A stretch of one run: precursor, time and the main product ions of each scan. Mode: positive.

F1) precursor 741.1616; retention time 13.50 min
741.1654=100 601.5184=26 602.5156=11 164.0055=11 175.1373=10
447.2908=8 599.4922=8 184.0731=8 577.5200=7 306.2746=7
505.3341=6 307.2819=6 120.9621=6 607.3931=5 697.4763=5
728.6700=5 739.5100=5 737.4839=5 738.9223=5 382.2343=5
495.2719=4 161.1330=4 562.3457=4 645.6571=4 679.4500=4
737.6694=4 726.7051=4 727.0109=4

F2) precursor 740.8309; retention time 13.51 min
740.8291=100 164.0084=14 184.0694=13 600.5120=11 602.5154=9
120.9666=8 115.0783=8 598.4649=8 601.5125=7 263.2368=7
563.3875=7 195.1624=6 599.5035=6 308.2852=6 123.1179=6
505.3261=6 295.1961=6 306.2758=5 615.3454=5 697.5214=5
596.0622=5 726.4619=5 738.4481=5 157.1361=5 321.1884=5
137.1087=5 577.5137=5 562.6951=5

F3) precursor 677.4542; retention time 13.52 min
677.4520=100 117.0906=9 658.4639=8 554.3618=7 675.5123=7
603.0552=7 477.2922=7 658.3720=7 474.8127=6 388.2305=6
431.9229=6 638.4242=6 417.2809=6 545.3304=6 655.1027=6
597.3568=6 674.6957=6 215.1422=5 347.2492=5 509.9603=5
625.7267=5 672.7843=5 666.8763=5 438.7663=5 645.4196=5
663.4475=5 468.3041=5 620.0543=5

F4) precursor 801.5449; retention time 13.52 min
801.5432=100 799.5425=35 522.3055=23 184.0730=23 799.8578=18
521.3065=18 799.7574=17 799.2775=12 146.9808=11 592.3751=11
549.3347=10 799.4411=10 621.4968=9 740.4939=9 504.3441=9
162.9520=9 789.0088=9 624.4182=9 762.7385=8 382.2171=8
493.2811=8 659.5915=8 747.5206=8 800.0226=8 133.0860=8
528.0046=8 515.3000=8 775.4932=8

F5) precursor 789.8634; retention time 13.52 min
184.0723=100 789.8604=57 185.0760=17 788.2640=14 651.5362=12
606.5358=10 186.0794=8 652.5274=8 605.5471=8 786.5977=7
125.0002=6 787.5817=5 741.5158=4 541.3408=4 621.4179=4
570.8588=4 777.0353=4 785.8367=4 369.8654=4 628.5527=4
187.1472=4 302.2095=4 367.6984=4 615.4836=4 741.2089=4
765.8307=4 436.2145=4 534.3115=4

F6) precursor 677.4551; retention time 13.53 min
677.4562=100 675.4634=6 675.1661=5 429.2729=5 505.3381=5
108.0820=5 389.2523=5 447.3024=4 579.3652=4 675.5106=4
658.0984=4 620.8970=4 446.9457=4 660.6821=4 506.3292=4
628.8997=4 638.7476=4 675.6782=4 117.0896=3 521.3170=3
656.6827=3 423.2600=3 422.2616=3 479.9699=3 576.4072=3
656.9334=3 263.8248=3 526.8331=3

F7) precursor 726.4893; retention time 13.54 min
726.4873=100 706.8066=9 175.1401=7 723.2701=6 446.9499=5
668.4447=5 695.4584=5 388.1677=5 485.9488=5 665.2582=5
186.1203=5 714.3326=5 707.4655=5 206.1460=5 343.7090=5
696.5981=5 157.0989=5 367.7365=5 555.3652=5 637.4003=5
554.3511=5 518.3404=5 682.2007=4 721.3178=4 720.7727=4
191.1269=4 354.7099=4 497.8133=4

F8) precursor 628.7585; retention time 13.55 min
628.7587=100 175.1363=8 625.2439=6 564.3513=6 609.6518=6
614.7531=5 99.8968=5 616.4545=5 539.0603=5 319.1864=5
400.2510=5 626.3781=5 417.2788=5 626.7427=5 525.3691=5
525.8483=5 157.0962=5 625.7615=5 554.9230=5 429.2921=5

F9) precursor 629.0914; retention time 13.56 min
629.0906=100 609.1046=5 561.3654=4 624.5174=4 585.5336=4
373.2315=4 117.0925=4 157.1211=4 387.2291=4 609.6464=4
489.8260=4 627.0764=4 468.2983=3 526.8389=3 603.8763=3
166.1213=3 359.2032=3 612.8890=3 438.2702=3 441.2793=3

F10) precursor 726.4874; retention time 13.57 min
726.4852=100 175.1352=7 707.1359=6 682.4527=6 493.2895=5
454.2755=5 133.0847=5 692.4440=5 563.3498=4 681.4378=4
505.3101=4 583.5536=4 587.5312=4 409.2558=4 555.8558=4
408.2364=4 643.4186=4 696.8134=3 457.8329=3 717.2877=3
656.4225=3 707.7095=3 664.6217=3 529.8124=3 271.1680=3

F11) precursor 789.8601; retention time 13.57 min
184.0731=100 789.8579=90 788.2655=12 185.0753=11 605.5425=7
787.5569=7 786.5931=6 606.5562=5 502.3394=5 770.5262=5
535.3332=5 787.9774=5 607.5523=4 245.0750=4 268.1547=4
605.7509=4 784.4478=4 383.8976=4 651.5573=4 741.8127=4
475.2984=4 535.2776=4 354.2901=4 651.5171=4 706.4764=4
257.1309=4 765.7313=4 788.0497=4

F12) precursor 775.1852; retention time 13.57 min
775.1854=100 184.0728=32 592.5683=16 593.5606=10 693.4184=9
773.4759=8 755.8375=8 737.4988=8 699.4426=7 175.1312=7
771.4952=7 705.4189=7 657.4121=7 282.2756=6 563.3616=6
773.5181=6 610.5748=6 389.2526=6 666.4259=6 724.4641=6
486.2734=6 684.4127=6 551.8235=6 393.1002=6 585.3865=6
726.1471=5 115.0740=5 331.8944=5

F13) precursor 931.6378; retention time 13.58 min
931.6413=100 137.1087=6 564.3864=5 789.8752=5 556.3537=5
813.5082=5 678.1220=4 818.8358=4 871.6809=4 293.2024=4
797.5729=4 115.0761=4 215.1479=4 843.0106=4 872.9031=4
175.1353=4 585.4202=4 389.2477=4 603.5193=4 657.4682=4
738.5182=4 830.9251=4 853.1998=4 653.3999=4 655.9076=4
888.3530=4 789.5677=3 887.2441=3

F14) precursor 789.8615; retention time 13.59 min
184.0731=100 789.8623=79 185.0763=19 605.5502=17 788.2698=12
786.6040=7 788.0170=7 109.1006=6 186.0792=6 534.8315=5
651.5263=5 785.8815=5 770.8620=5 478.3154=5 506.2702=4
770.5043=4 175.1343=4 129.0690=4 215.1481=4 780.5616=4
187.0901=4 200.9489=4 606.5609=4 155.0202=4 438.2999=4
401.2472=4 605.6239=4 173.0961=4

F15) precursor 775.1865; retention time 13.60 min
775.1874=100 184.0727=23 592.5575=13 755.8312=7 755.4714=6
593.5763=6 773.2596=6 692.4548=5 282.2799=5 482.8084=5
512.8198=5 283.2910=5 612.9485=5 504.3104=5 592.3801=5
533.9942=5 762.7277=5 762.8938=5 469.3040=5 672.4077=5
680.4661=5 751.8126=5 767.5415=5 432.2721=5 542.3370=5
654.4001=5 416.2388=4 435.2549=4

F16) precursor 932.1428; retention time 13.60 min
932.1461=100 233.1752=8 930.6246=5 924.2589=5 389.2469=5
783.5455=4 164.0005=4 836.8854=4 323.1854=4 789.8981=4
547.3821=4 897.0411=4 265.2524=4 872.5861=4 925.5360=4
187.1280=4 656.4382=4 901.9417=3 796.5515=3 692.4601=3
847.0840=3 774.5133=3 207.0404=3 770.5637=3 766.8776=3
315.0193=3 505.3425=3 930.2283=3

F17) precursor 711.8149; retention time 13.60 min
711.8124=100 541.3619=4 175.1311=4 388.2580=4 693.1959=4
505.3401=4 432.2002=4 469.7740=4 575.5051=4 693.4515=3
576.8757=3 210.1130=3 417.2603=3 709.2726=3 272.1457=3
703.3962=3 359.1166=3 658.4590=3 671.9229=3 692.1392=3
708.7003=3 403.2430=3 504.6574=3 556.8940=3 612.3968=3
682.3268=3 707.8476=3 708.1639=3

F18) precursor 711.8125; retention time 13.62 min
711.8121=100 708.2115=6 505.3159=5 175.1300=5 186.1223=5
706.4716=5 166.1279=5 563.3659=4 678.7549=4 687.4468=3
447.2845=3 513.3413=3 696.6885=3 692.1210=3 144.0793=3
620.9072=3 700.6911=3 417.2708=3 671.2368=3 315.2242=3
501.3188=3 349.8726=3 652.4134=3 671.4534=3 672.4284=3
693.4747=3 490.8090=3 491.2853=3

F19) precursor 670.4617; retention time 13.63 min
667.4397=100 667.9488=83 389.2479=74 419.2897=55 438.2888=55
366.2347=53 447.2868=53 667.6884=53 395.7452=52 563.3729=52
424.2765=51 598.3970=50 380.7419=49 390.2480=49 233.1718=48
381.7509=47 545.3629=47 453.2951=44 658.9238=44 525.3595=43
478.3084=42 454.2930=42 489.3331=42 466.3424=41 505.3189=40
656.4077=40 320.1870=39 371.2475=39

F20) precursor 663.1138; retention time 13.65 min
663.1147=100 660.1862=17 660.4332=16 660.6769=7 659.9376=6
491.3338=4 660.9280=4 505.3321=4 305.1588=4 646.1948=4
661.4418=4 447.2867=4 645.6777=4 527.1683=4 215.1448=3
467.8092=3 401.7498=3 593.3833=3 603.6959=3 462.2727=3
277.2155=3 646.1532=3

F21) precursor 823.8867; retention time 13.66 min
823.8817=100 804.1925=8 577.3922=7 769.4860=6 804.5309=6
423.4896=6 333.2194=6 431.2698=6 360.2264=6 496.8194=6
773.0077=6 592.3657=6 606.3835=6 239.1389=5 666.9023=5
655.4951=5 802.7255=5 184.0751=5 746.8334=5 511.3142=5
607.4131=5 667.6838=5 578.3395=5 672.3872=5 280.8925=5
554.8577=5 636.4045=5 157.1218=5

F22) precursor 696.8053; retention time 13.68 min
696.8032=100 693.2060=12 693.4476=10 681.9589=9 682.4548=8
693.9393=7 380.7536=7 693.1216=6 347.2022=6 679.4288=6
135.0056=5 172.9220=5 693.7492=5 693.7033=5 117.0917=5
507.3392=5 298.9868=5 682.6846=4 137.1045=4 423.2726=4
682.1815=4 693.9911=4 185.1163=4 474.3100=4 643.4561=4
694.4371=4 485.9535=4 583.3951=4

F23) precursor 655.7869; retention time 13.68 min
380.2425=100 490.3066=96 438.2766=92 489.3141=92 433.2710=85
402.2515=75 496.3298=74 117.0901=67 389.2374=63 431.2717=63
489.8172=63 518.8483=63 460.3013=62 496.8372=62 373.7475=59
437.2817=57 177.1122=53 447.2934=50 497.3475=49 561.3697=48
547.3542=48 653.4283=47 157.1062=45 583.3932=44 375.2435=43
430.2867=43 335.2174=42 372.2358=41

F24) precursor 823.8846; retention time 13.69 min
823.8802=100 117.0919=9 804.2054=9 794.5451=9 820.2209=7
811.9770=7 341.1717=7 209.1304=6 184.0733=6 555.3594=6
799.5203=6 780.1670=6 803.5151=6 350.2152=6 233.1743=6
821.5171=5 820.5595=5 297.1862=5 389.2273=5 508.6625=5
674.9286=5 696.4830=5 802.5112=5 542.3603=5 756.5350=5
374.2226=5 810.0046=5 310.1600=5

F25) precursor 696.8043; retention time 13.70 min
696.8036=100 693.4457=8 621.8994=6 681.9214=6 389.2473=6
693.1282=5 503.3170=5 693.7166=5 693.8507=5 117.0893=5
424.2737=5 679.4864=4 157.1220=4 683.4919=4 465.3029=4
600.0728=4 683.1942=4 482.3121=4 693.1956=4 420.2683=4
313.1873=4 694.0457=4 482.8065=4 108.0817=4 524.3185=4
447.2925=4 682.1864=4 475.8065=4

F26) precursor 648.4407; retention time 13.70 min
648.4384=100 645.4242=9 628.7496=7 615.4623=6 631.4868=6
645.9186=5 447.2933=5 115.0733=5 438.2799=4 614.4591=4
387.2451=4 389.2517=4 433.2501=4 585.1797=4 638.2348=4
506.3363=4 432.7713=3 646.3858=3 621.4102=3 578.6553=3
199.0266=3 630.0856=3 642.9547=3 643.8684=3 459.5125=3

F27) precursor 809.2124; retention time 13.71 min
809.2068=100 184.0739=36 807.5614=28 806.5529=26 146.9821=21
807.0388=20 747.4826=17 789.8548=13 623.4965=12 48.9334=12
792.0026=11 760.5087=8 790.1887=8 233.1746=8 534.3392=8
624.4951=7 807.2725=7 789.5112=7 167.1247=6 805.2107=6
805.6658=6 625.5027=6 789.5562=6 157.1436=6 253.8386=6
423.2482=6 265.2477=6 424.8216=6

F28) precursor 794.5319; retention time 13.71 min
794.5344=100 184.0726=26 220.0351=25 755.2599=14 793.0111=13
791.7676=13 774.8737=12 754.9974=11 789.2662=11 792.2690=11
792.0162=11 115.0750=10 790.1791=10 790.8460=10 769.5089=10
774.8267=9 681.4434=9 480.3146=9 775.8621=9 791.3916=9
544.3782=9 660.2118=8 656.7084=8 756.1626=8 500.3255=8
432.2747=7 733.4606=7 773.8986=7

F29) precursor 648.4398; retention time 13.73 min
648.4393=100 628.7407=4 631.4807=4 630.4755=3 645.6713=3
631.5122=3 389.2530=3 645.9221=3 117.0908=3 467.3077=3
447.2958=3 475.2988=2 193.1492=2 371.2305=2 186.1205=2
600.3948=2 636.4614=2 496.3227=2 411.9258=2 474.8217=2
506.3490=2 313.1989=2

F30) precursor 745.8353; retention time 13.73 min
745.8366=100 603.5331=81 604.5387=41 605.5350=13 744.2375=12
184.0735=12 339.2867=11 743.9825=10 308.2950=7 265.2480=7
606.5486=6 439.2694=5 704.4525=4 273.1877=4 247.2390=4
108.0830=4 153.1246=4 165.1638=4 601.5161=4 602.5215=4
447.2979=4 266.2607=3 109.1030=3 149.1284=3 467.2990=3
181.1652=3 351.7290=3 381.2404=3

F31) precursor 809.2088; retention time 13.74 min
809.2104=100 184.0717=19 806.5651=11 623.4973=9 807.0457=8
146.9806=8 747.4943=8 807.5569=8 601.5222=7 805.5543=7
602.5203=6 749.5039=5 805.2085=5 624.5049=4 767.0046=4
606.9031=4 730.9448=4 804.8815=4 624.1649=3 625.5125=3
734.4896=3 748.4919=3 805.5417=3 418.2390=3 791.9749=3
592.8793=3 614.3883=3 766.2705=3

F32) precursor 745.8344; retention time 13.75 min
745.8369=100 603.5332=53 604.5351=24 308.2959=12 265.2514=9
743.9839=7 744.2316=7 184.0742=7 605.5392=7 339.2886=5
606.5373=5 439.2746=4 135.1128=4 511.3366=4 740.6081=4
726.1430=4 115.0762=4 266.2501=3 247.2438=3 463.3089=3
507.3246=3 621.4404=3 123.1158=3 740.5419=3 504.3358=3
743.8225=3 185.0758=3 471.9378=3

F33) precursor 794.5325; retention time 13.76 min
794.5330=100 791.7737=9 755.2512=6 792.4929=6 755.4670=5
792.0193=5 780.7850=5 220.0368=4 792.5452=4 709.4691=4
621.4091=4 679.4468=4 769.9177=4 751.7474=4 790.8636=4
185.0743=4 541.3427=4 184.0745=4 302.1508=4 516.2902=4
738.5405=4 761.0800=3 186.0870=3 307.9977=3 764.3063=3
467.7920=3 584.8815=3 404.7392=3

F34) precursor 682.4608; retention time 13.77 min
682.4607=100 115.0753=8 429.2814=7 439.2904=7 491.3164=7
678.4573=7 663.1243=7 663.0893=6 454.2886=6 563.3802=6
628.9174=6 662.7811=6 175.1303=5 389.2529=5 447.2898=5
505.3419=5 532.8177=5 137.0529=5 638.4010=5 533.6909=5

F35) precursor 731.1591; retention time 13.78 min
731.1605=100 184.0741=12 711.8295=4 525.3467=4 729.4910=4
712.1381=4 660.4116=4 587.3340=3 727.5049=3 729.4591=3
507.3193=3 631.7156=3 198.1236=3 483.8237=3 718.7007=3
680.4561=3 402.2664=3 533.3738=3 727.6967=3 403.2432=3
547.9995=3 396.2637=3 685.4435=3

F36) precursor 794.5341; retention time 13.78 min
794.5309=100 792.2573=8 792.0200=7 791.7637=5 146.9851=4
723.4777=4 740.8248=4 108.0841=3 791.5291=3 606.5540=3
774.8499=3 371.2410=3 447.2952=3 658.2193=3 755.2551=3
484.7961=3 792.5429=3 755.0051=3 762.2335=3 775.3115=3
781.5361=3 789.4958=3 780.4721=3 184.0742=3 569.8753=3
791.1841=3 390.2175=3 537.3432=3

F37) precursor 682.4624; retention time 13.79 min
682.4611=100 175.1327=8 431.9273=6 663.4454=6 389.2584=6
157.1203=5 662.7689=5 651.4358=5 447.2932=5 563.3823=5
344.2187=5 622.4032=4 663.6832=4 210.7887=4 561.3432=4
292.1812=4 607.4065=4 518.8378=4 649.1858=4 553.3586=4
176.7907=4 215.1482=4 584.4003=4 677.1539=4 445.2746=4

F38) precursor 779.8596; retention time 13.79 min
779.8560=100 184.0730=34 777.5315=7 760.1804=7 597.4999=6
146.9853=6 511.8275=6 721.4750=6 777.7490=5 777.8358=5
598.4777=4 778.2818=4 431.3030=4 517.3263=4 733.2115=4
216.1272=4 395.2581=4 398.2590=4 682.4675=4 731.1623=4
181.0045=3 524.6445=3 682.1453=3 166.1280=3 208.1330=3
371.7436=3 726.1366=3 778.0240=3

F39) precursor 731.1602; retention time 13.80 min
731.1592=100 184.0740=8 233.1750=6 711.4771=5 729.5258=5
680.4866=4 728.5185=4 157.0987=3 724.9357=3 533.3519=3
175.1322=3 593.3652=3 651.4335=3 591.5617=3 147.0941=3
463.3022=3 696.3568=3 723.4845=3 322.2201=3 400.2790=3
334.1846=3 728.0062=3

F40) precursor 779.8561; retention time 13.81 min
779.8591=100 184.0712=41 721.4890=9 146.9801=9 777.2609=9
760.5044=8 597.4791=7 575.5142=7 721.4659=7 775.8745=7
377.2227=7 99.0829=7 777.4924=6 679.4627=5 763.6183=5
777.7471=5 151.0808=5 777.5460=5 755.2380=5 417.2545=5
157.1185=5 468.3128=5 505.3528=5 731.4720=5 777.6459=5
288.6842=5 526.8529=5 315.1924=5

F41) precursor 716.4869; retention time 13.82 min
716.4814=100 389.2428=17 175.1320=15 133.1021=11 577.5107=11
525.3533=10 674.6832=10 497.3074=9 505.3104=9 696.8143=9
575.4931=8 563.3727=8 696.9561=7 578.5223=7 384.2254=7
439.7716=7 692.1440=7 228.8162=7 697.1339=7 408.2139=7
445.9492=7 685.4377=7 714.4742=6 108.0866=6 682.7948=6
117.0869=6 571.3441=6 665.9157=6

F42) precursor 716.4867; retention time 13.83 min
716.4841=100 696.8027=15 578.5225=9 496.3315=8 696.7195=8
697.4507=8 685.7034=7 577.5139=7 447.2910=6 184.0735=6
291.2158=6 714.8650=6 95.0865=5 526.8301=5 233.1713=5
405.2384=5 389.2426=5 691.9784=5 713.1431=4 157.1196=4
403.2430=4 695.4507=4 175.1327=4 619.4614=4 670.6439=4
697.6757=4 696.4304=4 621.4171=4

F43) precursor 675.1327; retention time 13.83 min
380.7458=100 489.3264=87 402.2577=84 431.2741=80 313.1912=74
175.1326=71 496.3296=69 518.3444=68 549.3533=68 179.1154=66
660.1769=62 371.2425=60 375.2319=59 547.3559=57 467.3051=56
447.2959=56 161.1154=55 401.7617=54 648.1023=53 365.1105=49
570.3693=49 660.4376=48 576.3804=48 277.2043=47 255.1668=45
561.3459=44 184.8959=42 438.7780=41

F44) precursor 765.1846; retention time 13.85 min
765.1841=100 761.5151=10 184.0724=10 164.0062=8 740.8354=7
745.4938=7 457.2300=6 745.8300=6 763.4947=6 762.5041=5
745.8775=5 723.5046=5 635.8815=5 746.5504=5 151.0906=4
746.1721=4 711.1609=4 490.6503=4 497.3385=4 625.5108=4
108.0805=4 677.7957=4 709.4689=4 117.0940=4 744.7299=4
747.4806=4 322.1987=4 366.1050=4

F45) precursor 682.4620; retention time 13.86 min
682.4610=100 663.4379=5 115.0768=3 663.6906=3 157.1213=2
518.8530=2 499.9653=2 620.4018=2 389.2527=2 662.7972=2
672.9243=2 667.6223=2 549.3525=2 564.3843=2 133.0839=2
676.2173=2 577.3589=2 466.3095=2

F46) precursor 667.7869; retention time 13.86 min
667.7850=100 648.4363=18 664.1919=11 648.1090=11 186.1196=10
652.6865=8 664.4840=7 438.2874=7 393.2309=7 117.0872=7
175.1354=6 430.2850=6 446.8115=6 631.7307=6 655.0218=6
545.3522=6 663.9658=6 648.9186=5 505.3227=5 662.4932=5
664.7252=5 649.6683=5 519.0026=5 157.1138=5 534.9838=5
664.8175=5 256.2416=5 108.0823=5

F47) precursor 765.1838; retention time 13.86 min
765.1825=100 458.2338=6 722.2277=6 184.0787=5 457.2284=5
723.4896=5 746.4925=5 711.4666=5 732.9911=5 724.4886=5
493.2968=4 625.5145=4 224.1665=4 662.4437=4 761.5189=4
468.2919=4 541.3644=4 603.5292=4 716.4772=4 722.7010=3
745.8408=3 762.7596=3 650.0954=3 716.1910=3 763.5287=3
115.0741=3 696.7301=3 721.9766=3

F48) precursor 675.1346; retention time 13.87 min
489.3197=100 409.2661=93 373.2373=89 402.2647=86 648.1328=83
335.2134=83 438.2843=82 175.1335=76 409.7662=69 197.1154=68
460.2893=68 351.7216=67 351.2180=66 488.3050=60 417.2507=59
365.1087=58 576.3746=58 380.2459=57 439.2712=56 459.2824=56
574.8820=53 389.2464=52 576.8929=52 648.4371=52 547.3528=51
561.3513=51 432.2915=49 431.2735=48

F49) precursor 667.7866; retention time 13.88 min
667.7869=100 648.1013=7 115.0767=6 485.3097=6 664.4332=5
648.7903=5 621.4191=4 632.9315=4 648.4363=4 409.7664=4
255.1626=4 233.1742=3 380.2534=3 438.7851=3 664.1841=3
447.2865=3 331.2097=3 611.3926=3 665.4713=3 649.4153=3
614.3735=3 384.2294=3 649.6611=3 195.7802=3 531.3439=2
601.0728=2 653.1738=2

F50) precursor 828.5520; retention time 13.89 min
828.5557=100 825.6089=5 809.2253=5 621.4827=5 809.5461=4
765.1812=4 825.5634=4 587.8646=4 825.5853=4 788.9815=4
637.3553=4 697.7020=4 805.9088=4 277.2188=4 758.4740=4
731.7897=4 99.0829=4 505.3136=4 785.0505=4 775.1616=3
779.5089=3 429.3047=3 440.7697=3 733.3572=3 777.2610=3
426.7601=3 621.4041=3 803.5494=3

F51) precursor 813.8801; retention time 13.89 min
813.8807=100 184.0732=19 794.5342=14 794.2038=10 760.5031=10
794.8347=9 811.5305=9 721.9384=7 131.0869=7 809.8844=7
108.0876=7 247.8247=7 667.7866=7 809.5500=7 784.0081=7
501.3010=6 811.7318=6 476.3059=6 679.4665=6 701.4432=6
726.5284=6 510.3201=6 722.4764=6 365.1080=6 795.1894=6
769.9838=6 773.2427=6 795.5411=6

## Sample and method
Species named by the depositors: Mus musculus
Instrument: maXis
Preparation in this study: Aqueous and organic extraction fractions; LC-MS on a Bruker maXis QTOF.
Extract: aqueous
Material: chow diet
Title: Mouse dataset
Keywords: Mouse
